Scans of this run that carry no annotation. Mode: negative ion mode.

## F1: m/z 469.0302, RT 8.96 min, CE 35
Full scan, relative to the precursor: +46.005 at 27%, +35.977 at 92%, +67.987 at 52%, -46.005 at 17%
| m/z | rel. int. |
|---|---|
| 305.0013 | 999 |
| 284.9948 | 713 |
| 325.0078 | 633 |
| 264.9886 | 499 |
| 345.0139 | 336 |
| 278.9857 | 261 |
| 344.9769 | 240 |
| 408.9884 | 183 |
| 364.9834 | 181 |
| 388.9823 | 171 |
| 368.9771 | 169 |
| 266.9851 | 154 |
| 348.9903 | 142 |
| 340.9830 | 135 |
| 316.9821 | 116 |
| 302.9848 | 116 |
| 216.9887 | 115 |
| 300.9902 | 110 |
| 365.0204 | 105 |
| 389.0051 | 100 |
| 282.9987 | 94 |
| 322.9929 | 91 |

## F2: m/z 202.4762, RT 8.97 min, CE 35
| m/z | rel. int. |
|---|---|
| 116.9280 | 999 |
| 116.9953 | 570 |
| 182.9870 | 331 |
| 154.9922 | 215 |
| 99.9256 | 128 |
| 117.9283 | 107 |
| 100.9330 | 75 |
| 92.9706 | 62 |
| 100.9255 | 61 |
| 104.0367 | 60 |
| 90.8920 | 55 |
| 157.0521 | 53 |
| 168.7921 | 53 |

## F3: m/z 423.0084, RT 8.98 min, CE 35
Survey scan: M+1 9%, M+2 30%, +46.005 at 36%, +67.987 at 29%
| m/z | rel. int. |
|---|---|
| 278.9854 | 999 |
| 298.9920 | 770 |
| 318.9984 | 296 |
| 342.9807 | 243 |
| 423.0067 | 214 |
| 362.9871 | 185 |
| 382.9928 | 176 |
| 314.9862 | 143 |
| 248.9948 | 117 |
| 402.9991 | 106 |
| 266.9864 | 97 |
| 339.0047 | 85 |
| 322.9938 | 82 |
| 402.9771 | 79 |
| 334.9926 | 75 |
| 302.9872 | 63 |
| 316.9839 | 62 |
| 274.9938 | 59 |
| 228.9892 | 57 |
| 174.8632 | 57 |
| 276.9885 | 53 |
| 318.9800 | 46 |

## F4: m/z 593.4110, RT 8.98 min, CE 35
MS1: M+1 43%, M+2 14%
| m/z | rel. int. |
|---|---|
| 547.4033 | 999 |
| 368.9952 | 399 |
| 348.9879 | 368 |
| 409.0095 | 329 |
| 352.9834 | 316 |
| 389.0029 | 308 |
| 314.9862 | 285 |
| 532.9938 | 269 |
| 432.9712 | 266 |
| 326.0347 | 256 |
| 341.0008 | 229 |
| 160.0045 | 216 |
| 573.0206 | 215 |
| 115.9776 | 206 |
| 325.9546 | 204 |
| 457.1630 | 196 |
| 92.0377 | 194 |
| 522.5126 | 191 |
| 116.9320 | 190 |
| 135.0260 | 182 |

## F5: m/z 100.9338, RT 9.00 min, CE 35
| m/z | rel. int. |
|---|---|
| 100.9332 | 999 |
| 83.9304 | 404 |

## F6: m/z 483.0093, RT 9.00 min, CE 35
| m/z | rel. int. |
|---|---|
| 318.9801 | 999 |
| 290.9852 | 890 |
| 338.9862 | 711 |
| 358.9922 | 585 |
| 279.0040 | 486 |
| 299.0106 | 448 |
| 378.9991 | 367 |
| 402.9790 | 338 |
| 319.0166 | 307 |
| 339.0230 | 304 |
| 382.9916 | 220 |
| 252.9886 | 203 |
| 258.9977 | 200 |
| 483.0120 | 195 |
| 288.9891 | 191 |
| 272.9950 | 184 |
| 362.9852 | 170 |
| 342.9796 | 169 |
| 356.9759 | 155 |
| 266.9849 | 142 |
| 376.9822 | 141 |
| 462.9981 | 138 |

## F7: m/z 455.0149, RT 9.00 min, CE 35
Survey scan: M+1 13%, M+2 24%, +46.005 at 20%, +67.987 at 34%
| m/z | rel. int. |
|---|---|
| 290.9854 | 999 |
| 310.9921 | 596 |
| 330.9984 | 459 |
| 351.0048 | 190 |
| 374.9863 | 154 |
| 326.9865 | 152 |
| 354.9806 | 130 |
| 414.9791 | 126 |
| 240.9891 | 121 |
| 455.0119 | 112 |
| 394.9936 | 108 |
| 328.9828 | 98 |
| 415.0036 | 75 |
| 346.9932 | 65 |
| 306.9810 | 65 |
| 278.9858 | 59 |
| 266.9864 | 59 |
| 314.9863 | 57 |
| 394.9697 | 57 |
| 435.0067 | 53 |
| 375.0088 | 50 |
| 371.0125 | 50 |

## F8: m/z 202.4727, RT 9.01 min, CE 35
| m/z | rel. int. |
|---|---|
| 116.9280 | 999 |
| 116.9952 | 666 |
| 182.9868 | 339 |
| 154.9923 | 233 |
| 117.9280 | 179 |
| 99.9255 | 165 |
| 100.9333 | 109 |
| 163.0002 | 91 |
| 135.0043 | 63 |
| 60.9048 | 63 |
| 66.9986 | 63 |
| 69.9143 | 60 |

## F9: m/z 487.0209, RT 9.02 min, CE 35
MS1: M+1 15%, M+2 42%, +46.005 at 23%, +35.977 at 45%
| m/z | rel. int. |
|---|---|
| 322.9917 | 999 |
| 302.9854 | 830 |
| 342.9977 | 582 |
| 363.0041 | 401 |
| 426.9805 | 172 |
| 386.9865 | 150 |
| 366.9800 | 142 |
| 383.0099 | 115 |
| 272.9943 | 98 |
| 406.9928 | 96 |
| 340.9831 | 87 |
| 487.0189 | 85 |
| 338.9854 | 83 |
| 252.9892 | 80 |
| 447.0061 | 77 |
| 358.9915 | 74 |
| 446.9793 | 72 |
| 378.9799 | 70 |
| 290.9861 | 70 |
| 274.9932 | 65 |
| 318.9999 | 62 |
| 316.9835 | 59 |

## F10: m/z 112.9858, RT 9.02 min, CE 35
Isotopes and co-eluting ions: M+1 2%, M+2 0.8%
| m/z | rel. int. |
|---|---|
| 68.9954 | 999 |
| 112.9851 | 35 |

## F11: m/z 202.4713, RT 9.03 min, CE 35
| m/z | rel. int. |
|---|---|
| 116.9281 | 999 |
| 116.9953 | 652 |
| 182.9873 | 305 |
| 99.9254 | 215 |
| 154.9921 | 183 |
| 117.9285 | 148 |
| 100.9334 | 145 |
| 91.9415 | 55 |
| 184.0511 | 54 |

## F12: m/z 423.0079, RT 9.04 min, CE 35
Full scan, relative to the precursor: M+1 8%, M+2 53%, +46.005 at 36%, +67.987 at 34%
| m/z | rel. int. |
|---|---|
| 278.9853 | 999 |
| 298.9918 | 727 |
| 318.9981 | 263 |
| 362.9868 | 200 |
| 342.9803 | 191 |
| 382.9928 | 170 |
| 314.9855 | 164 |
| 423.0058 | 148 |
| 402.9988 | 116 |
| 322.9932 | 83 |
| 248.9962 | 82 |
| 302.9862 | 78 |
| 339.0043 | 73 |
| 266.9859 | 68 |
| 334.9922 | 65 |
| 276.9884 | 65 |
| 228.9894 | 61 |
| 342.9999 | 54 |
| 256.9841 | 51 |
| 296.9952 | 49 |
| 254.9871 | 49 |
| 317.0018 | 49 |

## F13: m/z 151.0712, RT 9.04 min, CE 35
| m/z | rel. int. |
|---|---|
| 106.0771 | 999 |
| 88.0666 | 928 |
| 151.0701 | 358 |
| 86.0509 | 339 |
| 102.9999 | 71 |
| 130.9946 | 65 |
| 107.0499 | 44 |
| 82.9580 | 40 |
| 133.0601 | 35 |

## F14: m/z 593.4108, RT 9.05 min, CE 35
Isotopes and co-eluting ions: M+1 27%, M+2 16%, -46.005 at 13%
| m/z | rel. int. |
|---|---|
| 547.4018 | 999 |
| 409.0075 | 552 |
| 389.0019 | 502 |
| 552.9941 | 336 |
| 368.9962 | 319 |
| 426.9775 | 293 |
| 412.7907 | 278 |
| 420.9882 | 270 |
| 303.1811 | 266 |
| 376.9790 | 255 |
| 575.9835 | 234 |
| 210.2522 | 219 |
| 237.9837 | 217 |
| 421.1790 | 211 |
| 104.9338 | 192 |
| 183.0143 | 188 |
| 91.8743 | 176 |

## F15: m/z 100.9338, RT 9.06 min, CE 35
| m/z | rel. int. |
|---|---|
| 100.9332 | 999 |
| 83.9305 | 408 |
| 57.0342 | 15 |

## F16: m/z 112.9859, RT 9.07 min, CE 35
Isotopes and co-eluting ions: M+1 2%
| m/z | rel. int. |
|---|---|
| 68.9953 | 999 |
| 112.9851 | 35 |

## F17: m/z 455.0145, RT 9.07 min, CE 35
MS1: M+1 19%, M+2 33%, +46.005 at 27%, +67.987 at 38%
| m/z | rel. int. |
|---|---|
| 290.9855 | 999 |
| 310.9921 | 661 |
| 330.9982 | 497 |
| 374.9871 | 197 |
| 354.9806 | 162 |
| 394.9930 | 151 |
| 326.9858 | 142 |
| 351.0043 | 133 |
| 435.0060 | 112 |
| 455.0136 | 106 |
| 415.0008 | 104 |
| 328.9826 | 102 |
| 240.9893 | 99 |
| 288.9888 | 78 |
| 414.9767 | 67 |
| 286.9926 | 59 |
| 394.9697 | 55 |
| 346.9915 | 53 |
| 282.9990 | 51 |
| 314.9872 | 49 |
| 278.9861 | 49 |
| 308.9958 | 47 |

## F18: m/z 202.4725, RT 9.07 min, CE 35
| m/z | rel. int. |
|---|---|
| 116.9280 | 999 |
| 116.9953 | 917 |
| 182.9868 | 593 |
| 117.9281 | 200 |
| 99.9255 | 172 |
| 154.9925 | 167 |
| 100.9333 | 84 |
| 162.0149 | 83 |
| 182.9281 | 77 |
| 100.9258 | 73 |
| 114.9036 | 69 |
| 118.0929 | 68 |
| 62.0853 | 68 |

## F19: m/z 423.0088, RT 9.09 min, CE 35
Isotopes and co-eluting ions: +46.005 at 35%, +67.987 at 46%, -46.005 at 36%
| m/z | rel. int. |
|---|---|
| 278.9854 | 999 |
| 298.9919 | 955 |
| 318.9981 | 380 |
| 342.9801 | 325 |
| 382.9928 | 241 |
| 423.0067 | 226 |
| 362.9871 | 198 |
| 314.9856 | 174 |
| 339.0042 | 111 |
| 316.9830 | 108 |
| 403.0028 | 99 |
| 402.9774 | 96 |
| 248.9942 | 90 |
| 302.9865 | 89 |
| 276.9895 | 85 |
| 254.9858 | 83 |
| 334.9926 | 81 |
| 322.9938 | 75 |
| 318.9796 | 74 |
| 228.9891 | 73 |
| 343.0183 | 66 |
| 216.9885 | 61 |

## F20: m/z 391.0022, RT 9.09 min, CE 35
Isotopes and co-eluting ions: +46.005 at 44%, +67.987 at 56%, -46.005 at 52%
| m/z | rel. int. |
|---|---|
| 266.9857 | 999 |
| 286.9918 | 528 |
| 302.9857 | 495 |
| 350.9865 | 435 |
| 330.9805 | 425 |
| 391.0001 | 400 |
| 290.9866 | 242 |
| 370.9930 | 230 |
| 216.9888 | 216 |
| 306.9990 | 206 |
| 331.0006 | 173 |
| 304.9828 | 150 |
| 264.9890 | 146 |
| 310.9942 | 135 |
| 322.9922 | 131 |
| 262.9933 | 108 |
| 291.0044 | 106 |
| 242.9866 | 103 |
| 303.0046 | 94 |
| 244.9834 | 87 |
| 254.9864 | 84 |
| 351.0056 | 82 |

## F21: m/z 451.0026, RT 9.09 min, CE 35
| m/z | rel. int. |
|---|---|
| 306.9802 | 999 |
| 326.9863 | 677 |
| 346.9925 | 482 |
| 278.9853 | 437 |
| 267.0039 | 415 |
| 240.9886 | 396 |
| 287.0099 | 365 |
| 390.9788 | 361 |
| 350.9861 | 322 |
| 116.9280 | 316 |
| 370.9924 | 313 |
| 302.9861 | 264 |
| 410.9872 | 250 |
| 246.9980 | 236 |
| 391.0005 | 231 |
| 307.0171 | 210 |
| 330.9805 | 210 |
| 298.9919 | 173 |
| 260.9948 | 157 |
| 367.0007 | 157 |
| 256.9836 | 155 |
| 451.0061 | 154 |

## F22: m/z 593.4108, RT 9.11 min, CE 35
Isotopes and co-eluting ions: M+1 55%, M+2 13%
| m/z | rel. int. |
|---|---|
| 547.4024 | 999 |
| 389.0024 | 473 |
| 303.1811 | 376 |
| 292.9804 | 282 |
| 409.0117 | 281 |
| 573.0168 | 245 |
| 86.0150 | 230 |
| 376.9803 | 218 |
| 524.1516 | 214 |
| 321.1904 | 212 |
| 351.8884 | 209 |
| 198.8499 | 208 |
| 547.8930 | 198 |
| 570.6842 | 194 |

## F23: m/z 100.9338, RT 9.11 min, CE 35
| m/z | rel. int. |
|---|---|
| 100.9332 | 999 |
| 83.9305 | 403 |
| 57.0342 | 13 |

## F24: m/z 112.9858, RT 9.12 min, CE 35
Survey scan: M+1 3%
| m/z | rel. int. |
|---|---|
| 68.9954 | 999 |
| 112.9851 | 31 |

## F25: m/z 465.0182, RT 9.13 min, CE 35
| m/z | rel. int. |
|---|---|
| 300.9900 | 999 |
| 320.9963 | 651 |
| 341.0025 | 560 |
| 252.9887 | 440 |
| 280.9832 | 394 |
| 272.9949 | 385 |
| 364.9826 | 363 |
| 340.9816 | 360 |
| 361.0089 | 358 |
| 318.9800 | 302 |
| 384.9905 | 252 |
| 293.0015 | 216 |
| 424.9819 | 213 |
| 261.0137 | 181 |
| 255.0047 | 172 |
| 290.9852 | 169 |
| 266.9851 | 163 |
| 376.9821 | 159 |
| 301.0258 | 156 |
| 336.9892 | 155 |
| 241.0077 | 149 |
| 324.9886 | 148 |

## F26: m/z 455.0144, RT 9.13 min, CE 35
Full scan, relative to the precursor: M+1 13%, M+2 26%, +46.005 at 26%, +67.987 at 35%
| m/z | rel. int. |
|---|---|
| 290.9853 | 999 |
| 310.9919 | 608 |
| 330.9980 | 431 |
| 351.0046 | 199 |
| 374.9863 | 189 |
| 394.9921 | 132 |
| 455.0125 | 128 |
| 240.9889 | 112 |
| 415.0008 | 99 |
| 354.9804 | 95 |
| 326.9862 | 77 |
| 346.9929 | 69 |
| 334.9941 | 66 |
| 328.9829 | 66 |
| 288.9893 | 57 |
| 414.9751 | 53 |
| 286.9925 | 53 |
| 304.9835 | 49 |
| 268.9832 | 49 |
| 308.9957 | 48 |
| 302.9868 | 47 |
| 435.0061 | 46 |

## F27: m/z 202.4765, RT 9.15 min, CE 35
| m/z | rel. int. |
|---|---|
| 116.9280 | 999 |
| 116.9952 | 667 |
| 182.9868 | 379 |
| 154.9921 | 347 |
| 99.9253 | 206 |
| 117.9282 | 182 |
| 100.9333 | 94 |
| 66.9986 | 77 |
| 74.0921 | 75 |
| 100.9251 | 69 |
| 167.8426 | 68 |
| 124.8719 | 66 |
| 81.9045 | 65 |

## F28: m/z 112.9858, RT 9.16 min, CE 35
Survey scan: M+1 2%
| m/z | rel. int. |
|---|---|
| 68.9954 | 999 |
| 112.9851 | 31 |

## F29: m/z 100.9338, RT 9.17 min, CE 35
| m/z | rel. int. |
|---|---|
| 100.9332 | 999 |
| 83.9305 | 404 |

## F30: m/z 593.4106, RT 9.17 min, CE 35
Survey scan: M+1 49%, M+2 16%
| m/z | rel. int. |
|---|---|
| 547.4033 | 999 |
| 321.1917 | 447 |
| 368.9969 | 268 |
| 402.9773 | 253 |
| 341.0019 | 224 |
| 376.9818 | 219 |
| 388.9804 | 218 |
| 123.0571 | 195 |
| 389.0044 | 190 |
| 582.0693 | 179 |
| 307.1109 | 175 |
| 412.9328 | 164 |
| 196.1021 | 160 |
| 191.1400 | 156 |
| 532.9961 | 154 |
| 240.7791 | 151 |

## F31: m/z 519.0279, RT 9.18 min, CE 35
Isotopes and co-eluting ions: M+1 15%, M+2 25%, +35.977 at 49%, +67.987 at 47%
| m/z | rel. int. |
|---|---|
| 334.9918 | 999 |
| 314.9857 | 982 |
| 354.9983 | 867 |
| 375.0041 | 774 |
| 395.0105 | 343 |
| 418.9933 | 233 |
| 398.9857 | 206 |
| 328.9830 | 166 |
| 350.9860 | 149 |
| 458.9850 | 138 |
| 498.9792 | 109 |
| 356.9786 | 103 |
| 278.9861 | 102 |
| 292.9837 | 97 |
| 284.9933 | 94 |
| 307.0015 | 93 |
| 447.2848 | 91 |
| 378.9797 | 91 |
| 162.1497 | 84 |
| 96.9560 | 83 |
| 272.9944 | 82 |
| 348.9904 | 81 |

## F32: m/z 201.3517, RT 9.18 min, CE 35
| m/z | rel. int. |
|---|---|
| 116.9282 | 999 |
| 99.9255 | 320 |
| 152.9960 | 87 |
| 180.9915 | 74 |
| 160.9850 | 71 |
| 61.9881 | 65 |
| 139.1126 | 60 |
| 132.9904 | 57 |
| 68.9956 | 52 |

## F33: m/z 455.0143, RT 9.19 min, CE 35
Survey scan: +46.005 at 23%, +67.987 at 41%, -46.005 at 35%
| m/z | rel. int. |
|---|---|
| 290.9853 | 999 |
| 310.9920 | 709 |
| 330.9983 | 545 |
| 374.9872 | 198 |
| 351.0045 | 140 |
| 354.9805 | 129 |
| 455.0131 | 111 |
| 326.9860 | 106 |
| 415.0007 | 106 |
| 394.9935 | 103 |
| 240.9893 | 101 |
| 328.9822 | 89 |
| 346.9917 | 82 |
| 314.9866 | 70 |
| 414.9761 | 64 |
| 434.9846 | 60 |
| 334.9935 | 52 |
| 308.9959 | 50 |
| 286.9922 | 49 |
| 304.9832 | 46 |
| 281.0002 | 45 |
| 266.9866 | 45 |

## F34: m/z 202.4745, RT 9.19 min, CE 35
| m/z | rel. int. |
|---|---|
| 116.9282 | 999 |
| 116.9954 | 820 |
| 182.9872 | 485 |
| 154.9922 | 247 |
| 99.9254 | 221 |
| 117.9284 | 144 |
| 66.9986 | 98 |
| 188.9891 | 91 |
| 100.9332 | 89 |
| 77.9207 | 82 |
| 127.0368 | 79 |
| 133.8206 | 78 |

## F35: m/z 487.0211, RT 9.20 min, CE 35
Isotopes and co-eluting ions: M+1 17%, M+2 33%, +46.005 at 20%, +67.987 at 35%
| m/z | rel. int. |
|---|---|
| 322.9919 | 999 |
| 302.9856 | 768 |
| 342.9979 | 495 |
| 363.0044 | 331 |
| 386.9861 | 118 |
| 406.9922 | 114 |
| 383.0103 | 104 |
| 366.9796 | 90 |
| 338.9851 | 84 |
| 467.0100 | 83 |
| 358.9929 | 82 |
| 426.9755 | 73 |
| 266.9857 | 71 |
| 339.0060 | 71 |
| 427.0027 | 69 |
| 340.9819 | 66 |
| 252.9890 | 65 |
| 316.9832 | 61 |
| 376.9828 | 58 |
| 290.9855 | 57 |
| 346.9932 | 54 |
| 318.9806 | 53 |

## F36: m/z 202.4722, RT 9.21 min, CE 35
| m/z | rel. int. |
|---|---|
| 116.9281 | 999 |
| 116.9953 | 943 |
| 182.9869 | 395 |
| 154.9920 | 285 |
| 100.9333 | 215 |
| 99.9254 | 171 |
| 117.9282 | 114 |
| 163.0000 | 91 |
| 119.0110 | 80 |
| 183.0064 | 73 |
| 104.9952 | 70 |
| 132.9903 | 70 |
| 83.9105 | 69 |

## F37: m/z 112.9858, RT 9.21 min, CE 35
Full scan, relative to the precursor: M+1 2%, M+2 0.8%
| m/z | rel. int. |
|---|---|
| 68.9954 | 999 |
| 112.9851 | 31 |

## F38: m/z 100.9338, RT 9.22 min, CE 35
| m/z | rel. int. |
|---|---|
| 100.9332 | 999 |
| 83.9305 | 414 |

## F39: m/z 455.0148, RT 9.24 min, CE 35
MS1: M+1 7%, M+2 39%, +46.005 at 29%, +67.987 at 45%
| m/z | rel. int. |
|---|---|
| 290.9853 | 999 |
| 310.9920 | 652 |
| 330.9981 | 564 |
| 351.0047 | 214 |
| 374.9872 | 163 |
| 326.9868 | 120 |
| 394.9930 | 108 |
| 328.9824 | 99 |
| 414.9769 | 91 |
| 354.9791 | 88 |
| 355.0005 | 87 |
| 304.9828 | 79 |
| 415.0020 | 77 |
| 240.9892 | 77 |
| 455.0139 | 75 |
| 366.9992 | 73 |
| 288.9890 | 66 |
| 268.9845 | 61 |
| 281.0018 | 61 |
| 170.9871 | 54 |
| 286.9922 | 53 |
| 371.0115 | 53 |

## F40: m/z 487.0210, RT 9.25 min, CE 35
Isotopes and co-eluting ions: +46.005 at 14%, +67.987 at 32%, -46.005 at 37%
| m/z | rel. int. |
|---|---|
| 322.9917 | 999 |
| 302.9853 | 977 |
| 342.9977 | 660 |
| 363.0040 | 427 |
| 366.9804 | 156 |
| 383.0110 | 137 |
| 386.9868 | 136 |
| 406.9923 | 120 |
| 340.9819 | 111 |
| 252.9888 | 99 |
| 272.9949 | 95 |
| 466.9907 | 90 |
| 426.9756 | 87 |
| 487.0159 | 85 |
| 338.9856 | 78 |
| 266.9856 | 77 |
| 447.0077 | 63 |
| 427.0035 | 59 |
| 346.9941 | 54 |
| 342.9774 | 53 |
| 403.0182 | 51 |
| 248.9956 | 51 |

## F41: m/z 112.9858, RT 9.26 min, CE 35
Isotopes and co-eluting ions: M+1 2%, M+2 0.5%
| m/z | rel. int. |
|---|---|
| 68.9954 | 999 |
| 112.9851 | 34 |

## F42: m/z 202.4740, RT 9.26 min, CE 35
| m/z | rel. int. |
|---|---|
| 116.9952 | 999 |
| 116.9280 | 882 |
| 182.9866 | 394 |
| 154.9922 | 313 |
| 99.9253 | 166 |
| 100.9334 | 165 |
| 117.9281 | 117 |
| 100.9255 | 99 |
| 187.0525 | 84 |
| 68.0452 | 80 |
| 171.9108 | 70 |
| 68.9952 | 67 |
| 90.9666 | 66 |
| 76.9390 | 59 |

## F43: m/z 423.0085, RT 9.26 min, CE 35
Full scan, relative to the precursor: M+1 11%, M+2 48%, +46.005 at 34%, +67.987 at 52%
| m/z | rel. int. |
|---|---|
| 278.9854 | 999 |
| 298.9919 | 691 |
| 318.9980 | 310 |
| 342.9802 | 217 |
| 362.9873 | 195 |
| 314.9861 | 182 |
| 423.0067 | 179 |
| 403.0004 | 127 |
| 382.9936 | 118 |
| 343.0002 | 95 |
| 248.9954 | 89 |
| 302.9871 | 88 |
| 339.0055 | 84 |
| 274.9928 | 81 |
| 334.9928 | 77 |
| 316.9828 | 75 |
| 268.9832 | 75 |
| 266.9856 | 72 |
| 296.9962 | 69 |
| 323.0122 | 64 |
| 228.9886 | 63 |
| 290.9856 | 51 |

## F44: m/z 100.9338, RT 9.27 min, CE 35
| m/z | rel. int. |
|---|---|
| 100.9331 | 999 |
| 83.9304 | 398 |
| 57.0342 | 13 |

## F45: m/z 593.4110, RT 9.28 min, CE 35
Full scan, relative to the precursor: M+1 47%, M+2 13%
| m/z | rel. int. |
|---|---|
| 547.4029 | 999 |
| 368.9955 | 367 |
| 321.1914 | 350 |
| 303.1814 | 270 |
| 328.9836 | 212 |
| 348.9888 | 200 |
| 545.8632 | 198 |
| 388.9814 | 185 |
| 409.0096 | 185 |
| 544.7964 | 169 |
| 198.8960 | 154 |
| 429.8149 | 153 |
| 545.3005 | 147 |
| 245.9154 | 146 |
| 228.8454 | 138 |
| 88.9973 | 136 |

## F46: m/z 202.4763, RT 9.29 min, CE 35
| m/z | rel. int. |
|---|---|
| 116.9952 | 999 |
| 116.9280 | 957 |
| 182.9869 | 530 |
| 99.9253 | 249 |
| 154.9923 | 208 |
| 117.9286 | 151 |
| 100.9332 | 147 |
| 183.9914 | 88 |
| 96.9430 | 75 |
| 118.8892 | 72 |
| 157.1132 | 72 |

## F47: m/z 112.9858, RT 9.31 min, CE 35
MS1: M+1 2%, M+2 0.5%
| m/z | rel. int. |
|---|---|
| 68.9954 | 999 |

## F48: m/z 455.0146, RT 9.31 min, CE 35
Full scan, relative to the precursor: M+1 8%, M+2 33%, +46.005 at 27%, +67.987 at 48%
| m/z | rel. int. |
|---|---|
| 290.9856 | 999 |
| 310.9921 | 564 |
| 330.9983 | 453 |
| 374.9876 | 155 |
| 351.0042 | 135 |
| 326.9856 | 120 |
| 435.0064 | 104 |
| 354.9810 | 99 |
| 328.9826 | 84 |
| 240.9889 | 70 |
| 304.9832 | 68 |
| 334.9953 | 67 |
| 346.9926 | 65 |
| 355.0013 | 62 |
| 455.0174 | 61 |
| 414.9771 | 60 |
| 288.9895 | 60 |
| 394.9927 | 57 |
| 415.0022 | 55 |
| 306.9989 | 51 |
| 266.9871 | 47 |
| 260.9948 | 44 |

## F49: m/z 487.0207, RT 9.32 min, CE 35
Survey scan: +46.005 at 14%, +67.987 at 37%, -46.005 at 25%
| m/z | rel. int. |
|---|---|
| 302.9853 | 999 |
| 322.9919 | 992 |
| 342.9977 | 591 |
| 363.0042 | 393 |
| 366.9802 | 140 |
| 386.9857 | 133 |
| 406.9927 | 119 |
| 272.9945 | 114 |
| 338.9852 | 103 |
| 383.0097 | 96 |
| 340.9823 | 94 |
| 266.9866 | 94 |
| 426.9772 | 90 |
| 252.9883 | 85 |
| 358.9923 | 80 |
| 447.0080 | 77 |
| 314.9847 | 75 |
| 467.0112 | 71 |
| 326.9860 | 67 |
| 318.9805 | 60 |
| 204.9889 | 56 |
| 293.0002 | 56 |

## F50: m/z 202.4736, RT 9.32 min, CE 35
| m/z | rel. int. |
|---|---|
| 116.9280 | 999 |
| 116.9952 | 869 |
| 182.9869 | 481 |
| 154.9919 | 316 |
| 99.9254 | 220 |
| 100.9335 | 126 |
| 117.9281 | 98 |
| 156.8990 | 88 |
| 70.9934 | 88 |
| 66.9988 | 73 |
| 197.8731 | 71 |
| 197.1675 | 67 |
| 151.9433 | 65 |
| 55.9467 | 64 |
| 149.9520 | 63 |

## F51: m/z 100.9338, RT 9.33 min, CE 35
| m/z | rel. int. |
|---|---|
| 100.9332 | 999 |
| 83.9305 | 371 |

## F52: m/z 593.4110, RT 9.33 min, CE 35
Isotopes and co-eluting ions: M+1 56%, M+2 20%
| m/z | rel. int. |
|---|---|
| 547.4021 | 999 |
| 321.1915 | 388 |
| 303.1813 | 315 |
| 368.9951 | 200 |
| 348.9886 | 172 |
| 413.1517 | 163 |
| 389.0019 | 144 |
| 288.9896 | 133 |
| 294.9236 | 124 |
| 263.2805 | 124 |
| 396.9919 | 123 |
| 400.9823 | 118 |
| 305.0020 | 118 |
| 267.0659 | 117 |
| 265.8610 | 113 |
| 310.9904 | 111 |
| 206.0380 | 109 |
| 126.1216 | 107 |
| 168.8772 | 105 |
| 75.9116 | 100 |

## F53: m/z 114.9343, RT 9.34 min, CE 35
| m/z | rel. int. |
|---|---|
| 97.9310 | 999 |
| 114.9336 | 726 |
| 68.9955 | 51 |

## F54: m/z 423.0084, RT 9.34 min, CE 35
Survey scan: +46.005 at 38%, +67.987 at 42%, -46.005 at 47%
| m/z | rel. int. |
|---|---|
| 278.9850 | 999 |
| 298.9916 | 813 |
| 318.9983 | 338 |
| 342.9804 | 282 |
| 362.9866 | 240 |
| 314.9851 | 148 |
| 382.9928 | 142 |
| 403.0004 | 136 |
| 423.0084 | 129 |
| 402.9771 | 111 |
| 302.9874 | 100 |
| 334.9934 | 99 |
| 316.9807 | 96 |
| 339.0047 | 96 |
| 274.9928 | 94 |
| 266.9861 | 92 |
| 322.9930 | 89 |
| 276.9898 | 74 |
| 248.9942 | 73 |
| 342.9997 | 70 |
| 250.9932 | 64 |
| 322.9736 | 61 |

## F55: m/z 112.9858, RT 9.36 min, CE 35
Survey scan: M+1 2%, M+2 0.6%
| m/z | rel. int. |
|---|---|
| 68.9954 | 999 |
| 112.9852 | 32 |

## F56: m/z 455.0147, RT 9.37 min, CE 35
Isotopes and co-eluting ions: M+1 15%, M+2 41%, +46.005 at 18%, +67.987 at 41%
| m/z | rel. int. |
|---|---|
| 290.9850 | 999 |
| 310.9916 | 720 |
| 330.9975 | 505 |
| 374.9861 | 239 |
| 354.9801 | 192 |
| 351.0042 | 185 |
| 328.9823 | 141 |
| 415.0003 | 134 |
| 326.9846 | 114 |
| 346.9925 | 107 |
| 394.9944 | 89 |
| 240.9888 | 79 |
| 434.9826 | 72 |
| 288.9890 | 71 |
| 334.9931 | 70 |
| 260.9955 | 68 |
| 355.0016 | 68 |
| 254.9865 | 62 |
| 314.9861 | 62 |
| 304.9833 | 62 |
| 281.0016 | 56 |
| 455.0190 | 54 |

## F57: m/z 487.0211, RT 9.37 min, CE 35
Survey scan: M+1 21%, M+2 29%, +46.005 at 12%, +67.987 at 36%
| m/z | rel. int. |
|---|---|
| 322.9914 | 999 |
| 302.9851 | 925 |
| 342.9977 | 586 |
| 363.0041 | 294 |
| 366.9805 | 141 |
| 386.9851 | 119 |
| 406.9933 | 118 |
| 383.0120 | 107 |
| 340.9814 | 102 |
| 272.9957 | 98 |
| 266.9858 | 88 |
| 426.9753 | 85 |
| 290.9864 | 75 |
| 316.9825 | 74 |
| 466.9904 | 68 |
| 318.9808 | 67 |
| 487.0201 | 66 |
| 342.9776 | 65 |
| 300.9897 | 54 |
| 358.9922 | 53 |
| 320.9953 | 50 |
| 338.9852 | 49 |

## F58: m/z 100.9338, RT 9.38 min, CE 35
| m/z | rel. int. |
|---|---|
| 100.9331 | 999 |
| 83.9304 | 392 |

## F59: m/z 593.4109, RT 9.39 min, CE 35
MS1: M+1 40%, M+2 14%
| m/z | rel. int. |
|---|---|
| 547.4025 | 999 |
| 303.1807 | 433 |
| 321.1914 | 378 |
| 348.9911 | 298 |
| 368.9960 | 262 |
| 314.9850 | 149 |
| 552.9891 | 145 |
| 409.0110 | 138 |
| 95.9209 | 138 |
| 236.8903 | 133 |
| 88.1198 | 132 |
| 569.6344 | 130 |
| 289.0076 | 129 |
| 309.6837 | 129 |

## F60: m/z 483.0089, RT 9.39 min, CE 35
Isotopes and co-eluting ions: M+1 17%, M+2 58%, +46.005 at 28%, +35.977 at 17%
| m/z | rel. int. |
|---|---|
| 318.9807 | 999 |
| 338.9867 | 941 |
| 290.9853 | 837 |
| 358.9929 | 836 |
| 279.0043 | 484 |
| 378.9988 | 403 |
| 299.0107 | 380 |
| 319.0164 | 332 |
| 402.9799 | 320 |
| 382.9922 | 302 |
| 339.0225 | 250 |
| 422.9856 | 226 |
| 258.9983 | 223 |
| 272.9951 | 218 |
| 252.9887 | 214 |
| 314.9866 | 200 |
| 316.9845 | 176 |
| 310.9922 | 174 |
| 354.9792 | 162 |
| 288.9905 | 136 |
| 240.9890 | 129 |
| 374.9855 | 129 |

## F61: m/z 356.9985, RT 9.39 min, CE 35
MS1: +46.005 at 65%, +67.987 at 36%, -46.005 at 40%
| m/z | rel. int. |
|---|---|
| 316.9825 | 999 |
| 266.9851 | 696 |
| 336.9891 | 434 |
| 356.9964 | 357 |
| 296.9955 | 310 |
| 276.9888 | 282 |
| 202.9931 | 252 |
| 317.0017 | 221 |
| 116.9953 | 220 |
| 296.9780 | 205 |
| 256.9841 | 189 |
| 268.9832 | 184 |
| 108.9902 | 182 |
| 232.9837 | 160 |
| 240.9888 | 160 |
| 337.0086 | 159 |
| 204.9885 | 138 |
| 272.9955 | 136 |
| 288.9899 | 134 |
| 92.9955 | 118 |
| 192.9882 | 107 |
| 154.9917 | 103 |

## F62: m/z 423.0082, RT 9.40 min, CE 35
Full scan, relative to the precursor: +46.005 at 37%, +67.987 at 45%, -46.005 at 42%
| m/z | rel. int. |
|---|---|
| 278.9850 | 999 |
| 298.9917 | 885 |
| 318.9982 | 376 |
| 342.9801 | 291 |
| 362.9865 | 250 |
| 382.9925 | 196 |
| 423.0071 | 185 |
| 314.9853 | 173 |
| 339.0043 | 165 |
| 402.9993 | 151 |
| 334.9922 | 113 |
| 316.9828 | 111 |
| 322.9934 | 110 |
| 302.9874 | 106 |
| 248.9942 | 98 |
| 266.9859 | 87 |
| 342.9981 | 73 |
| 250.9931 | 73 |
| 290.9871 | 70 |
| 246.9987 | 66 |
| 94.9946 | 62 |
| 354.9783 | 60 |

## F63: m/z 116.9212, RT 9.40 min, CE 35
| m/z | rel. int. |
|---|---|
| 99.9254 | 999 |
| 100.9256 | 35 |

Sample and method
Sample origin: Homo sapiens
Mass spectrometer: Thermo Orbitrap Fusion Lumos Tribrid
Preparation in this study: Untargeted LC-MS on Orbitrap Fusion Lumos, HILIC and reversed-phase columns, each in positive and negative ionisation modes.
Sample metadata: material: pre-infusion CD19 CAR-T cells; clinical group: leukemia; method: reversed-phase negative mode; sample source: CAR-T cells; outcome: Short term responders
Data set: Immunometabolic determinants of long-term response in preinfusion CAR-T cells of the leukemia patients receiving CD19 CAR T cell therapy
